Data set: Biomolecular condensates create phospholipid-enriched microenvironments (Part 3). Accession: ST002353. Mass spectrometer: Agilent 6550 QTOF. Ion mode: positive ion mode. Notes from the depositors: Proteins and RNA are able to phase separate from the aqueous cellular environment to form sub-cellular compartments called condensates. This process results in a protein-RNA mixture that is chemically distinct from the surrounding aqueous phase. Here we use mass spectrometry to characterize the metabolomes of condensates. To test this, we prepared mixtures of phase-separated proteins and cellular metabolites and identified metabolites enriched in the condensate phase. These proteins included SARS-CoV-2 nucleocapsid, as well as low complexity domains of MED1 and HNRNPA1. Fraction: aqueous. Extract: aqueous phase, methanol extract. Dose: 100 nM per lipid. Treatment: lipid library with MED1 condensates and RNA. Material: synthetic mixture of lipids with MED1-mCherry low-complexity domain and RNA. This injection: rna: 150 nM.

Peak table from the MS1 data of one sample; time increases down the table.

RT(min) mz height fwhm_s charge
25.93 247.125 2.7e4 31 -
25.93 269.242 2.0e4 31 -
25.93 193.117 1.5e4 30 -
25.93 267.225 1.2e4 31 -
25.93 303.263 9.4e3 32 -
25.93 247.090 8.8e3 8 -
25.93 119.082 8.7e3 9 -
25.93 643.166 8.3e3 27 -
25.93 105.029 7.3e3 8 -
25.93 347.011 7.3e3 21 -
25.93 167.067 7.2e3 12 -
25.95 259.198 1.7e4 9 -
25.95 283.265 1.4e4 25 -
25.95 269.207 9.1e3 9 -
25.95 274.202 8.3e3 24 -
25.95 99.081 8.1e3 9 -
25.95 121.051 8.0e3 12 -
25.95 183.138 7.9e3 13 -
25.95 267.268 7.0e3 10 -
25.96 336.238 2.8e4 24 -
25.96 349.143 2.1e4 24 -
25.96 291.231 1.4e4 9 -
25.96 60.063 1.3e4 18 -
25.96 386.256 1.2e4 38 -
25.96 122.097 9.4e3 9 -
25.96 314.196 8.5e3 9 -
25.98 163.034 3.5e4 31 -
25.98 344.110 2.4e4 31 -
25.98 195.132 1.9e4 32 -
25.98 259.194 1.9e4 21 -
25.98 314.091 1.7e4 31 -
25.98 340.210 1.5e4 31 -
25.98 292.194 1.4e4 32 -
25.98 331.182 1.0e4 27 -
25.98 243.165 1.0e4 16 -
25.98 255.188 9.5e3 31 -
26.00 342.227 3.0e4 105 -
26.00 323.242 1.2e4 23 -
26.00 255.194 8.8e3 25 -
26.01 162.094 3.5e4 32 -
